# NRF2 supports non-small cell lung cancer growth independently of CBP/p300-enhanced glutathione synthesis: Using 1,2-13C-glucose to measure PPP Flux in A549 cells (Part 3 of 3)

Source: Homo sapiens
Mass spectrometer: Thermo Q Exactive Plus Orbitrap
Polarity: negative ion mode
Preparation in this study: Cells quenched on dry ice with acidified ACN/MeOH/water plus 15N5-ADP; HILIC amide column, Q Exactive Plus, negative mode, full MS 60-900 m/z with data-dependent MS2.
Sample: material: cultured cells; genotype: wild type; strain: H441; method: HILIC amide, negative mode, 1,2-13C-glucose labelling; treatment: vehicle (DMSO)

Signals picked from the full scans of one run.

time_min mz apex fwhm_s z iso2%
4.74 178.883 1.4e6 3 - -
4.74 197.894 1.3e6 3 - -
4.74 116.071 1.2e6 42 - -
4.74 189.040 1.1e6 2 - -
4.74 236.957 9.9e5 3 - -
4.74 165.018 9.2e5 1 - -
4.74 229.012 7.5e5 3 - -
4.74 427.007 5.9e5 2 - -
4.74 114.935 5.1e5 4 - -
4.74 285.040 4.0e5 1 - -
4.74 123.901 3.8e5 1 - -
4.74 226.987 3.7e5 1 - -
4.74 160.910 3.3e5 3 - -
4.74 332.006 3.3e5 1 - -
4.74 135.020 5.0e6 1 1 -
4.74 327.992 1.9e6 2 1 28
4.74 90.046 1.0e6 24 - -
4.74 234.028 8.0e5 2 - -
4.74 194.900 6.1e5 3 - -
4.74 163.024 6.0e5 2 - -
4.74 198.893 3.7e5 2 - -
4.74 272.089 3.6e5 3 - -
4.74 241.002 3.3e5 1 - -
4.74 164.011 3.2e5 5 - -
4.74 67.342 2.7e6 3 - -
4.74 233.025 9.1e5 2 - -
4.75 407.009 9.8e5 2 - -
4.75 406.005 7.3e5 2 - -
4.75 477.098 6.7e5 2 - -
4.75 475.091 6.0e5 3 1 -
4.75 67.900 3.9e5 2 - -
4.75 429.058 8.4e5 2 - -
4.75 343.091 4.6e5 2 - -
4.76 632.070 1.1e6 2 1 46
4.76 726.034 9.8e5 2 1 49
4.76 102.055 4.2e5 10 - -
4.76 304.540 3.6e6 2 2 -
4.76 119.016 1.3e6 16 - -
4.76 275.045 9.8e5 3 - -
4.76 274.042 6.0e5 3 - -
4.76 117.009 4.7e5 3 - -
4.76 68.012 4.6e5 2 - -
4.76 605.591 4.5e5 3 - -
4.76 151.520 3.3e5 3 - -
4.77 115.002 4.8e6 3 - -
4.77 67.454 2.0e6 3 - -
4.77 305.544 1.5e6 2 2 -
4.77 67.789 1.4e6 3 - -
4.77 67.677 1.3e6 3 - -
4.77 111.019 9.0e5 6 - -
4.77 202.071 8.8e5 3 - -
4.77 67.565 6.5e5 1 - -
4.77 276.048 6.3e5 3 - -
4.77 67.900 6.2e5 2 - -
4.77 277.051 5.1e5 2 - -
4.77 636.218 4.5e5 2 1 -
4.77 243.098 3.9e5 2 - -
4.77 67.788 3.8e5 3 - -
4.77 204.078 3.5e5 3 - -
4.77 494.047 3.3e5 2 - -
4.77 606.546 3.3e5 3 - -
4.77 273.038 3.3e5 2 - -
4.77 67.676 3.2e5 4 - -
4.77 638.225 3.2e5 3 - -
4.77 306.547 3.6e5 3 - -
4.78 236.902 1.3e6 5 - -
4.78 144.904 5.2e5 2 - -
4.78 254.913 3.8e6 5 - -
4.78 543.064 3.4e6 3 - -
4.78 135.029 2.0e6 3 1 -
4.78 760.079 1.6e6 2 - -
4.78 171.040 1.2e6 3 - -
4.78 196.054 7.6e5 3 - -
4.78 175.946 7.5e5 4 - -
4.78 146.045 5.4e5 6 - -
4.78 662.604 3.5e5 2 - -
4.78 130.050 3.5e5 6 - -
4.78 767.100 3.4e5 2 - -
4.78 234.913 3.4e5 3 - -
4.78 314.880 3.4e5 3 - -
4.78 73.568 3.3e5 2 - -
4.78 542.061 5.0e6 2 - -
4.78 663.106 4.7e6 2 - -
4.78 664.109 4.4e6 3 - -
4.78 544.067 4.2e6 2 1 -
4.78 665.112 3.8e6 2 - -
4.78 666.116 3.8e6 2 1 27
4.78 302.056 2.9e6 2 1 29
4.78 198.983 2.8e6 4 - -
4.78 195.050 2.6e6 3 - -
4.78 149.008 1.8e6 3 - -
4.78 398.026 1.7e6 2 1 -
4.78 91.030 1.4e6 6 - -
4.78 546.074 1.4e6 2 1 27
4.78 761.083 1.3e6 2 - -
4.78 762.086 1.2e6 2 1 85
4.78 166.043 1.0e6 2 1 14
4.78 165.040 9.4e5 3 - -
4.78 132.963 9.2e5 8 1 -
4.78 147.029 6.4e5 4 - -
4.78 400.033 5.4e5 2 - -
4.78 262.093 4.7e5 3 - -
4.78 663.607 4.6e5 2 - -
4.78 133.064 4.1e5 4 - -
4.78 189.051 3.7e5 3 - -
4.78 179.019 3.4e5 5 - -
4.78 252.924 3.4e5 3 - -
4.78 181.044 3.1e5 5 - -
4.79 61.017 4.0e6 1 - -
4.79 89.023 3.3e6 7 - -
4.79 136.023 2.3e6 2 - -
4.79 134.046 2.1e6 2 - -
4.79 133.008 8.8e5 2 - -
4.79 172.957 7.9e5 5 - -
4.79 233.078 6.8e5 4 - -
4.79 664.611 6.4e5 2 1 -
4.79 353.030 6.0e5 3 - -
4.79 287.029 3.7e5 2 - -
4.79 248.023 3.4e5 3 - -
4.79 121.040 4.3e5 3 - -
4.79 263.027 3.9e5 2 - -
4.79 133.006 3.6e5 2 - -
4.80 131.034 3.2e5 5 - -
4.80 415.077 1.3e6 2 1 -
4.80 352.046 5.8e5 2 - -
4.80 225.004 3.7e5 5 - -
4.80 296.045 3.5e5 2 - -
4.81 61.017 4.2e6 1 - -
4.81 114.932 2.1e6 2 - -
4.81 71.013 1.3e6 17 - -
4.81 117.018 8.5e5 6 1 -
4.81 232.031 6.7e5 3 1 18
4.81 431.044 6.6e5 2 - -
4.81 199.000 4.7e5 5 - -
4.81 113.935 4.3e5 2 - -
4.81 191.019 2.7e6 5 1 -
4.81 117.009 1.1e6 5 - -
4.81 322.045 9.2e5 2 1 21
4.81 613.140 7.4e5 2 1 67
4.81 291.084 4.0e5 1 - -
4.82 136.023 2.5e6 3 - -
4.82 566.124 1.1e6 3 1 23
4.82 254.993 1.0e6 2 - -
4.82 282.558 9.3e5 3 2 -
4.82 133.008 8.9e5 8 - -
4.82 537.044 8.2e5 2 1 28
4.82 388.066 6.6e5 2 - -
4.82 268.916 6.1e5 3 - -
4.82 225.099 4.9e5 2 - -
4.82 535.037 4.8e5 2 1 -
4.82 336.888 3.8e5 4 - -
4.82 390.072 3.4e5 2 - -
4.82 141.021 3.3e5 4 - -
4.82 89.023 3.8e6 1 - -
4.82 337.035 1.4e6 3 1 9
4.82 133.062 9.7e5 8 1 15
4.82 196.074 4.6e5 3 - -
4.82 194.900 4.5e5 3 - -
4.82 473.082 4.3e5 2 - -
4.82 282.029 4.0e5 3 - -
4.82 217.083 3.5e5 2 - -
4.82 231.027 3.2e5 3 - -
4.82 617.153 3.0e5 2 1 -
4.83 130.086 2.4e6 15 - -
4.83 91.030 1.8e6 3 - -
4.83 193.026 1.3e6 5 - -
4.83 178.884 1.1e6 4 - -
4.83 307.115 1.1e6 4 1 -
4.83 133.018 1.0e6 8 - -
4.83 197.894 8.7e5 4 - -
4.83 145.013 8.7e5 5 - -
4.83 254.959 4.6e5 2 - -
4.83 252.952 4.2e5 3 - -
4.83 133.020 3.6e5 6 - -
4.83 138.970 3.5e5 4 - -
4.83 141.070 3.4e5 5 - -
4.83 234.053 6.2e5 2 - -
4.83 314.971 5.9e5 3 - -
4.83 73.028 5.4e5 12 - -
4.83 194.905 4.2e5 3 - -
4.83 326.980 4.2e5 2 - -
4.83 160.911 4.0e5 16 - -
4.84 89.023 3.8e6 6 - -
4.84 254.900 2.8e6 3 - -
4.84 256.907 2.4e6 3 - -
4.84 303.083 2.2e6 2 1 14
4.84 312.964 1.5e6 2 - -
4.84 310.957 8.6e5 2 - -
4.84 232.046 8.2e5 2 1 -
4.84 223.020 8.0e5 4 - -
4.84 265.043 6.3e5 3 - -
4.84 393.046 4.4e5 2 - -
4.84 173.036 4.2e5 2 - -
4.84 391.039 3.2e5 2 - -
4.84 61.017 4.8e6 5 - -
4.84 225.007 1.8e6 2 - -
4.84 325.035 1.5e6 2 1 -
4.84 229.083 4.0e5 3 - -
4.84 360.955 3.6e5 2 - -
4.84 346.045 3.5e5 2 - -
4.84 461.073 3.1e5 1 - -
4.85 342.975 9.5e5 2 - -
4.85 487.100 5.6e5 2 1 -
4.85 432.985 4.8e5 1 - -
4.85 340.968 4.4e5 2 - -
4.85 489.041 3.6e5 1 - -
4.85 491.049 3.5e5 1 - -
4.85 136.963 3.4e5 4 - -
4.85 125.899 3.4e5 2 - -
4.85 344.981 3.4e5 2 - -
4.85 324.964 2.6e6 1 - -
4.85 322.958 1.4e6 2 1 -
4.85 284.911 1.1e6 2 - -
4.85 326.971 1.1e6 2 - -
4.85 117.009 1.0e6 1 - -
4.85 286.918 8.7e5 2 - -
4.85 547.122 8.0e5 2 1 -
4.85 501.042 5.5e5 2 - -
4.85 415.063 3.9e5 2 - -
4.85 141.010 3.0e5 4 - -
4.86 336.964 3.0e6 2 - -
4.86 266.900 3.0e6 2 - -
4.86 268.907 2.2e6 2 1 -
4.86 334.958 2.0e6 1 - -
4.86 354.975 1.4e6 2 - -
4.86 338.971 1.2e6 2 - -
4.86 148.964 8.2e5 2 - -
4.86 352.968 8.0e5 2 - -
4.86 150.970 6.2e5 2 - -
4.86 238.987 5.4e5 3 - -
4.86 356.981 5.2e5 2 - -
4.86 246.959 3.6e5 3 - -
4.86 252.942 4.9e6 3 1 5
4.86 254.949 4.8e6 3 - -
4.86 431.027 1.0e6 1 - -
4.86 244.952 4.6e5 3 - -
4.86 207.938 4.6e5 2 - -
4.86 401.051 3.1e5 2 - -
4.86 63.118 3.0e5 3 - -
4.87 284.960 4.1e6 3 - -
4.87 178.921 4.0e5 2 - -
4.87 65.013 1.2e6 35 - -
4.87 117.009 8.1e5 2 - -
4.87 225.003 8.1e5 3 - -
4.87 158.915 3.1e5 2 - -
4.87 219.062 3.1e5 3 - -
4.88 289.068 4.6e6 2 1 -
4.88 261.020 3.1e6 3 1 10
4.88 271.057 2.1e6 2 1 -
4.88 565.048 1.8e6 3 - -
4.88 91.030 1.4e6 3 - -
4.88 212.971 1.0e6 2 - -
4.88 158.938 6.9e5 16 - -
4.88 459.057 4.5e5 2 - -
4.88 344.029 3.3e5 2 - -
4.88 570.065 4.9e6 3 - -
4.88 61.017 4.8e6 2 - -
4.88 571.068 4.6e6 3 1 13
4.88 114.055 3.0e6 17 - -
4.88 445.053 2.8e6 2 1 16
4.88 174.937 2.1e6 2 - -
4.88 216.909 1.8e6 2 - -
4.88 566.052 1.7e6 3 - -
4.88 589.037 9.2e5 3 - -
4.88 63.007 7.9e5 2 - -
4.88 590.040 6.5e5 3 - -
4.88 280.104 5.4e5 4 - -
4.88 457.050 4.8e5 2 - -
4.88 63.119 4.8e5 2 - -
4.88 163.051 4.6e5 8 - -
4.88 63.230 3.8e5 2 - -
4.88 448.063 3.5e5 2 - -
4.88 593.050 3.4e5 3 - -
4.88 592.047 3.3e5 3 - -
4.89 97.958 2.3e6 2 - -
4.89 176.916 2.1e6 2 - -
4.89 195.926 1.4e6 2 - -
4.89 178.962 8.5e5 2 - -
4.89 216.918 8.4e5 3 - -
4.89 79.956 6.9e5 2 - -
4.89 591.043 4.4e5 3 - -
4.89 296.969 3.7e5 3 - -
4.89 402.995 3.2e5 3 - -
4.89 259.022 2.8e6 4 - -
4.90 154.027 2.8e6 1 - -
4.90 358.997 2.3e6 3 1 9
4.90 356.990 1.4e6 2 1 -
4.90 426.023 1.3e6 8 - -
4.90 196.885 1.3e6 3 - -
4.90 428.029 6.2e5 8 - -
4.90 266.958 5.4e5 2 - -
4.90 268.965 3.5e5 3 - -
4.90 295.025 3.1e5 3 - -
4.90 210.991 1.2e6 3 - -
4.90 103.030 3.3e5 21 - -
4.90 306.998 3.2e5 3 - -
4.91 279.036 5.6e5 3 - -
4.91 184.037 3.9e5 3 - -
4.91 61.017 4.9e6 3 - -
4.91 155.001 3.3e6 13 - -
4.91 203.067 8.3e5 2 - -
4.91 133.008 8.0e5 4 - -
4.91 132.965 5.8e5 4 - -
4.91 256.907 5.7e5 2 - -
4.91 268.014 5.4e5 2 - -
4.91 231.014 4.7e5 3 - -
4.91 197.895 3.8e5 2 - -
4.91 254.900 3.2e5 2 - -
4.92 91.030 1.5e6 3 - -
4.92 145.013 9.3e5 2 - -
4.92 236.030 7.5e5 3 - -
4.92 260.026 4.1e5 4 - -
4.92 125.023 4.0e5 4 - -
4.92 292.043 4.0e5 3 - -
4.92 263.036 3.7e5 4 - -
4.92 218.030 1.4e6 2 - -
4.92 101.023 1.1e6 55 1 -
4.92 291.040 9.8e5 2 - -
4.92 233.030 8.0e5 2 1 25
4.92 297.004 5.8e5 2 - -
4.92 266.020 4.8e5 3 - -
4.92 250.046 3.9e5 3 - -
4.92 293.047 3.4e5 2 - -
4.93 236.023 3.7e6 2 1 4
4.93 237.007 2.9e6 3 1 -
4.93 209.009 1.8e6 2 1 -
4.93 165.019 8.6e5 5 - -
4.93 305.045 8.4e5 8 - -
4.93 252.004 7.4e5 3 - -
4.93 112.984 5.3e5 9 - -
4.93 174.040 5.0e5 3 - -
4.93 359.006 4.9e5 2 - -
4.93 204.014 4.8e5 2 - -
4.93 160.024 4.6e5 3 - -
4.93 262.033 4.4e5 4 - -
4.93 88.987 4.3e6 2 - -
4.93 354.062 4.1e6 2 1 8
4.93 337.083 1.4e6 3 1 9
4.94 155.009 4.3e5 2 - -
4.94 253.998 3.4e5 2 - -
4.94 273.987 3.4e5 3 - -
4.94 198.999 3.3e5 2 - -
4.94 91.030 1.4e6 1 - -
4.94 123.901 1.0e6 10 - -
4.94 116.006 8.8e5 12 - -
4.94 118.997 5.9e5 3 - -
4.95 209.030 1.4e6 5 - -
4.95 114.935 1.1e6 7 - -
4.95 129.018 7.0e5 4 - -
4.95 94.979 6.3e5 19 - -
4.95 225.008 3.4e5 2 - -
4.95 147.029 3.2e6 3 1 -
4.95 133.008 9.3e5 4 - -
4.95 134.894 4.4e5 5 - -
4.95 125.899 3.6e5 5 - -
4.96 334.126 1.4e6 3 1 -
4.96 135.029 8.6e5 12 - -
4.96 204.033 3.2e5 3 - -
4.96 116.927 1.7e6 16 - -
4.96 194.905 7.4e5 8 - -
4.96 175.024 3.6e5 6 - -
4.96 232.939 3.3e5 5 - -
4.97 146.045 3.8e6 2 1 -
4.97 117.009 1.2e6 7 - -
4.97 190.035 1.2e6 2 - -
4.97 82.953 8.7e5 15 - -
4.97 112.050 7.2e5 119 - -
4.97 128.034 6.3e5 2 - -
4.97 102.055 5.5e5 6 - -
4.97 249.977 5.0e5 17 - -
4.97 158.911 4.4e5 15 - -
4.97 84.950 3.3e5 15 - -
4.97 130.086 2.1e6 4 - -
4.97 61.987 1.7e6 9 - -
4.97 248.023 4.6e5 4 - -
4.97 211.005 3.8e5 3 - -
4.98 237.989 8.2e5 2 - -
4.98 141.019 6.8e5 2 - -
4.98 116.933 4.7e5 15 - -
4.98 259.971 3.9e5 2 - -
4.98 275.089 1.1e6 2 1 19
4.98 133.008 7.8e5 5 - -
4.98 222.015 7.3e5 3 - -
4.98 217.989 4.3e5 3 - -
4.99 289.033 3.1e6 2 1 -
4.99 291.040 1.9e6 2 1 -
4.99 132.965 6.6e5 2 - -
4.99 219.014 4.0e5 4 - -
4.99 372.542 3.1e5 3 - -
4.99 338.067 2.7e6 3 1 7
4.99 132.029 2.7e6 1 1 -
4.99 204.014 2.0e6 2 1 -
4.99 402.995 5.9e5 4 - -
4.99 371.539 3.5e5 3 2 -
4.99 88.039 3.5e6 3 - -
4.99 406.062 5.6e5 2 - -
4.99 555.083 4.9e5 2 1 -
4.99 557.090 3.5e5 2 - -
4.99 403.999 3.2e5 4 - -
5.00 224.971 9.7e5 3 - -
